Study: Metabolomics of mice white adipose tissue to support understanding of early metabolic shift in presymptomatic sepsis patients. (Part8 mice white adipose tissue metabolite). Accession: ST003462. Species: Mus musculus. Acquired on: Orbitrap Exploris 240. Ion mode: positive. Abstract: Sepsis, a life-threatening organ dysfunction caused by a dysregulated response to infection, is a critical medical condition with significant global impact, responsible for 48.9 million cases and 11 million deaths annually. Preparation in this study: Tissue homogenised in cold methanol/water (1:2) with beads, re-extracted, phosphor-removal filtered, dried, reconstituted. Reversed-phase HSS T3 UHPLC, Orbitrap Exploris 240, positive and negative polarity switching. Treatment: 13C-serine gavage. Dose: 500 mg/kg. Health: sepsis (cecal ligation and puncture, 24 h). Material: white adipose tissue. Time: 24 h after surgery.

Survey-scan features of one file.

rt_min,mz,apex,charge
4.53,261.144,3.6e6,-
4.53,282.120,1.7e6,-
4.54,698.075,2.8e6,-
4.54,697.908,2.5e6,3
4.55,248.149,2.7e6,-
4.57,153.041,6.8e6,1
4.59,260.160,4.6e6,1
4.61,171.149,1.8e7,1
4.61,113.035,7.8e6,1
4.61,267.059,6.2e6,1
4.61,233.149,3.7e6,1
4.61,245.077,2.4e6,-
4.63,221.095,2.7e6,1
4.64,332.075,7.4e6,1
4.65,278.117,2.3e6,1
4.67,247.129,2.3e6,1
4.67,338.182,2.1e6,1
4.69,260.160,6.7e6,1
4.70,204.087,2.5e6,1
4.71,112.051,2.9e7,1
4.71,322.080,9.5e6,1
4.73,123.055,1.5e8,1
4.74,185.165,4.8e6,1
4.75,233.150,5.8e6,1
4.77,194.118,7.0e6,1
4.78,219.712,2.1e6,2
4.79,218.139,1.8e6,1
4.80,253.067,2.9e6,1
4.80,323.064,2.5e6,1
4.80,127.050,2.4e6,-
4.80,225.087,1.8e6,1
4.81,126.066,8.9e6,1
4.82,242.114,1.9e6,-
4.83,288.203,3.5e6,1
4.90,172.133,6.6e6,1
4.90,331.198,1.8e6,1
4.92,261.145,2.6e6,1
4.92,359.240,1.8e6,1
4.95,253.118,1.6e6,-
5.01,203.139,1.2e7,1
5.01,86.096,3.6e6,-
5.02,322.107,2.9e6,1
5.02,126.066,1.6e6,-
5.03,288.203,5.5e6,1
5.03,247.111,3.9e6,1
5.05,261.144,4.6e6,1
5.05,359.240,2.8e6,1
5.05,529.225,2.1e6,-
5.06,137.046,4.7e7,1
5.06,537.169,1.8e7,1
5.06,269.088,1.6e7,1
5.06,559.151,1.1e7,1
5.06,322.187,6.5e6,1
5.06,262.165,3.2e6,1
5.06,307.044,1.6e6,1
5.08,291.070,4.5e6,1
5.08,417.246,1.8e6,1
5.09,307.122,1.6e6,1
5.12,284.099,3.4e6,1
5.12,152.057,3.0e6,1
5.13,527.678,2.2e6,3
5.14,203.139,7.8e6,1
5.14,86.096,2.4e6,1
5.16,151.096,6.7e6,1
5.16,89.060,2.2e6,-
5.19,137.046,4.2e7,1
5.19,505.179,2.5e7,1
5.19,527.161,1.3e7,1
5.19,253.093,7.2e6,1
5.19,275.075,3.8e6,1
5.22,601.032,6.2e6,3
5.23,362.086,3.3e6,1
5.24,373.185,2.1e6,2
5.24,310.140,1.6e6,-
5.25,152.057,4.6e7,1
5.25,189.123,7.0e6,1
5.26,268.104,1.4e7,1
5.26,535.201,5.2e6,1
5.26,557.183,2.2e6,-
5.27,290.086,3.8e6,1
5.30,253.118,2.5e6,1
5.32,132.102,2.3e6,-
5.34,217.155,1.6e7,1
5.34,558.333,8.3e6,3
5.34,153.041,6.1e6,1
5.34,285.083,3.8e6,1
5.34,302.196,2.3e6,1
5.34,307.065,2.1e6,1
5.35,539.326,1.6e6,3
5.36,346.091,1.2e8,1
5.36,691.175,2.3e6,-
5.37,294.145,7.3e6,1
5.39,268.104,1.6e7,1
5.41,243.183,8.7e6,2
5.43,485.359,2.3e6,1
5.44,267.134,3.8e6,1
5.44,260.160,2.5e6,-
5.45,225.087,4.3e6,1
5.45,337.080,2.9e6,-
5.45,391.201,1.8e6,1
5.45,81.033,1.6e6,-
5.46,252.109,6.0e7,1
5.46,164.074,1.3e7,1
5.46,136.062,1.2e7,1
5.46,147.047,4.0e6,1
5.46,104.053,3.8e6,1
5.47,465.293,2.8e6,2
5.53,174.136,1.8e8,1
5.53,128.131,5.6e7,1
5.53,127.050,1.7e7,1
5.53,127.125,1.2e7,-
5.53,416.227,4.7e6,1
5.53,196.118,2.4e6,1
5.53,157.110,2.1e6,1
5.53,643.275,1.9e6,-
5.54,265.079,2.6e7,1
5.54,173.130,1.0e7,-
5.54,507.170,4.5e6,1
5.54,243.097,3.5e6,1
5.54,232.154,2.4e6,-
5.54,359.240,1.9e6,-
5.56,322.187,5.8e6,1
5.57,166.086,5.8e7,1
5.57,120.081,3.5e7,1
5.57,373.281,3.8e6,1
5.59,249.127,7.8e6,1
5.59,389.251,2.0e6,1
5.63,359.104,3.6e6,1
5.63,260.160,2.0e6,1
5.64,243.183,1.2e7,2
5.64,485.359,2.8e6,1
5.64,203.139,1.8e6,-
5.66,302.196,6.3e6,1
5.66,253.118,4.3e6,1
5.66,295.129,3.1e6,1
5.67,281.150,6.4e6,1
5.68,195.123,2.1e7,1
5.68,317.210,9.5e6,3
5.68,475.312,5.0e6,2
5.68,89.060,2.3e6,-
5.68,133.086,2.2e6,-
5.69,219.134,7.0e6,1
5.74,246.145,3.9e6,1
5.74,203.139,3.1e6,1
5.75,384.772,4.0e6,2
5.77,281.150,1.7e6,1
5.79,220.118,3.7e7,1
5.79,260.160,8.4e6,1
5.79,242.100,6.1e6,1
5.79,243.134,2.4e6,1
5.79,242.150,2.2e6,1
5.80,237.123,6.9e6,1
5.82,249.127,4.3e6,1
5.83,196.097,4.5e6,1
5.84,569.084,1.7e6,-
5.85,189.123,1.6e6,-
5.86,223.108,3.7e6,1
5.87,203.139,1.7e7,1
5.87,132.102,2.7e6,-
5.87,225.121,1.9e6,1
5.89,233.149,1.1e7,1
5.89,384.772,3.7e6,2
5.90,316.212,1.3e7,1
5.92,281.099,1.7e6,-
5.95,393.225,2.6e6,-
5.96,231.170,8.3e6,1
5.96,414.235,4.2e6,1
5.96,288.192,2.6e6,1
5.98,243.134,7.5e6,1
5.98,261.144,5.0e6,1
6.01,239.149,3.2e7,1
6.01,203.139,8.3e6,1
6.01,86.096,2.9e6,1
6.01,256.175,2.7e6,-
6.01,580.620,2.5e6,3
6.01,133.086,1.8e6,-
6.02,538.810,2.5e6,2
6.03,247.129,4.6e6,1
6.03,523.805,2.3e6,2
6.04,408.253,5.4e6,2
6.04,423.258,3.2e6,2
6.04,302.207,2.0e6,1
6.04,584.206,2.0e6,1
6.05,229.155,3.5e6,1
6.06,235.111,5.5e6,1
6.07,253.118,6.0e6,1
6.07,295.165,4.9e6,1
6.08,606.877,3.6e6,2
6.08,705.847,2.6e6,2
6.09,280.129,3.4e6,1
6.11,300.199,2.0e6,2
6.11,599.391,2.0e6,1
6.11,571.286,1.8e6,2
6.11,609.848,1.6e6,2
6.12,231.170,1.6e7,1
6.12,359.265,3.5e6,1
6.12,294.145,3.1e6,1
6.13,676.358,5.1e6,2
6.13,601.330,1.9e6,2
6.14,263.142,8.5e6,1
6.14,86.096,6.3e6,-
6.15,414.236,3.7e6,3
6.15,159.065,2.5e6,1
6.15,585.292,1.9e6,3
6.16,188.071,1.8e7,1
6.16,205.097,1.1e7,1
6.16,435.272,1.9e6,-
6.17,316.212,2.2e7,1
6.17,368.229,2.9e6,1
6.17,295.165,2.4e6,-
6.17,387.272,2.3e6,-
6.18,612.665,2.1e6,3
6.19,237.123,1.1e7,1
6.19,166.086,2.1e6,1
6.21,267.134,9.8e6,1
6.21,155.154,6.7e6,1
6.21,410.719,2.8e6,2
6.21,637.042,2.4e6,-
6.22,146.118,1.9e7,1
6.22,283.175,1.4e7,1
6.22,300.201,1.3e7,1
6.22,86.096,8.4e6,1
6.22,639.211,3.0e6,3
6.22,639.378,2.7e6,-
6.22,407.265,2.4e6,1
6.22,636.874,2.3e6,3
6.22,548.182,1.9e6,-
6.22,548.039,1.6e6,-
6.23,394.197,2.3e6,-
6.23,599.390,2.2e6,1
6.25,500.356,4.9e6,1
6.26,261.127,3.9e6,-
6.26,295.129,3.2e6,-
6.26,277.118,3.2e6,1
6.26,263.142,3.2e6,-
6.27,217.155,4.0e6,1
6.28,246.170,7.4e6,1
6.28,281.113,2.4e6,1
6.28,379.742,2.0e6,2
6.29,359.229,2.8e6,1
6.32,441.788,1.8e6,2
6.32,302.207,1.8e6,1
6.33,231.170,5.2e7,1
6.33,461.333,4.9e6,-
6.33,253.152,4.5e6,1
6.33,554.312,2.5e6,3
6.33,217.155,2.4e6,-
6.33,513.249,1.9e6,2
6.34,295.165,2.0e6,-
6.35,237.123,7.0e6,1
6.35,569.976,1.8e6,3
6.36,795.804,3.4e6,3
6.36,130.159,2.0e6,-
6.36,450.614,2.0e6,3
6.37,344.228,1.1e7,1
6.37,114.091,6.6e6,1
6.37,597.355,5.2e6,-
6.37,597.105,4.1e6,2
6.37,327.201,3.7e6,-
6.37,597.857,1.6e6,-
6.38,265.155,7.2e6,1
6.39,272.186,1.7e6,-
6.42,180.102,1.3e7,1
6.42,120.081,4.3e6,-
6.42,574.649,1.6e6,3
6.43,149.074,1.2e7,1
6.43,301.119,8.1e6,1
6.43,261.127,7.3e6,1
6.43,279.137,4.9e6,1
6.43,263.142,3.0e6,-
6.44,559.314,4.6e6,3
6.45,346.216,1.7e6,2
6.46,234.134,1.6e7,1
6.46,295.165,1.3e7,1
6.46,576.650,9.1e6,3
6.46,256.116,3.0e6,-
6.46,432.990,2.2e6,-
6.46,432.739,2.1e6,2
6.46,512.300,1.7e6,3
6.46,104.071,1.6e6,-
6.47,421.256,2.3e6,1
6.47,733.902,2.1e6,2
6.48,245.186,1.3e7,1
6.49,388.254,1.0e7,1
6.49,276.134,2.6e6,-
6.49,573.817,1.6e6,2
6.50,559.672,4.0e6,3
6.50,420.256,1.7e6,-
6.51,263.142,1.1e7,1
6.51,646.034,3.3e6,3
6.51,227.175,2.4e6,1
6.53,265.155,3.7e7,1
6.53,387.260,3.6e6,-
6.53,401.287,2.1e6,-
6.53,666.430,1.6e6,1
6.54,287.137,3.3e6,1
6.54,297.127,3.2e6,-
6.54,334.176,2.5e6,1
6.54,487.324,2.3e6,-
6.55,791.397,1.6e6,2
6.57,631.203,1.7e6,-
6.58,304.166,7.3e6,1
6.58,432.281,6.4e6,1
6.58,231.170,2.1e6,-
6.58,251.139,1.7e6,-
6.59,329.150,4.1e6,1
6.60,245.186,3.9e7,1
6.60,267.168,3.8e6,1
6.60,86.096,2.7e6,-
6.60,489.365,2.5e6,-
6.60,302.207,2.5e6,1
6.61,373.281,3.0e6,1
6.61,336.192,2.4e6,1
6.61,274.176,2.1e6,-
6.61,433.748,1.9e6,2
6.62,401.287,2.7e6,1
6.65,359.229,1.7e6,-
6.66,476.307,5.8e6,1
6.66,328.223,4.5e6,1
6.66,373.245,2.9e6,1
6.66,212.118,2.8e6,-
6.68,238.099,5.8e6,1
6.68,602.833,2.1e6,2
6.69,245.186,2.2e7,1
6.69,430.244,8.4e6,1
6.69,686.158,4.7e6,2
6.69,685.908,2.7e6,2
6.69,267.168,2.7e6,-
6.69,202.086,1.7e6,-
6.69,219.113,1.6e6,-
6.70,297.127,2.7e6,-
6.70,217.155,2.4e6,1
6.71,326.179,1.8e6,2
6.72,520.332,4.0e6,1
6.75,318.181,3.6e6,-
6.77,279.170,1.9e7,1
6.77,591.314,2.9e6,1
6.77,251.139,2.0e6,-
6.78,301.152,2.0e6,-
6.79,564.360,2.9e6,1
6.79,530.330,1.9e6,-
6.80,249.127,5.7e6,1
6.80,401.276,4.3e6,1
6.81,330.239,4.4e6,1
6.81,489.766,1.9e6,2
6.81,352.221,1.7e6,-
6.83,608.385,1.8e6,-
6.85,279.170,2.7e7,1
6.85,170.118,4.7e6,1
6.85,316.223,3.7e6,1
6.85,210.110,2.4e6,-
6.85,338.205,2.0e6,-
6.86,301.152,2.9e6,1
6.86,387.260,1.9e6,-
6.87,734.071,1.1e7,3
6.87,500.356,2.7e6,1
6.87,342.239,2.6e6,1
6.88,683.379,2.4e6,2
6.88,172.133,2.2e6,-
6.89,763.082,3.2e6,3
6.91,159.065,4.5e6,-
6.91,236.113,3.5e6,-
6.91,702.684,1.8e6,-
6.91,267.132,1.7e6,-
6.92,245.186,1.3e7,1
6.92,217.107,8.0e6,-
6.92,313.155,4.5e6,-
6.92,309.181,3.4e6,-
6.92,660.280,1.6e6,-
6.93,318.181,3.4e6,-
6.93,350.208,2.1e6,-
6.97,626.345,4.8e6,2
6.97,834.791,3.2e6,3
6.98,626.596,6.0e6,-
6.98,627.097,2.2e6,-
7.00,826.852,4.7e6,-
7.00,826.769,4.6e6,3
7.00,826.935,4.5e6,-
7.00,826.686,3.3e6,3
7.00,763.480,3.3e6,-
7.00,763.173,3.3e6,1
7.00,827.185,2.8e6,-
7.00,901.928,2.4e6,-
7.00,901.838,2.3e6,-
7.00,708.945,2.2e6,-
7.00,709.089,2.0e6,-
7.00,708.804,1.7e6,-
7.00,827.268,1.7e6,-
7.00,763.097,1.6e6,-
7.01,763.326,4.5e6,-
7.01,763.249,4.1e6,-
7.01,763.404,4.1e6,-
7.01,763.556,3.4e6,-
7.01,344.255,3.2e6,1
7.01,902.019,3.1e6,-
7.01,763.634,2.3e6,-
7.01,902.110,2.1e6,-
7.01,708.874,2.1e6,-
7.01,902.202,2.0e6,-
7.04,277.158,2.9e6,-
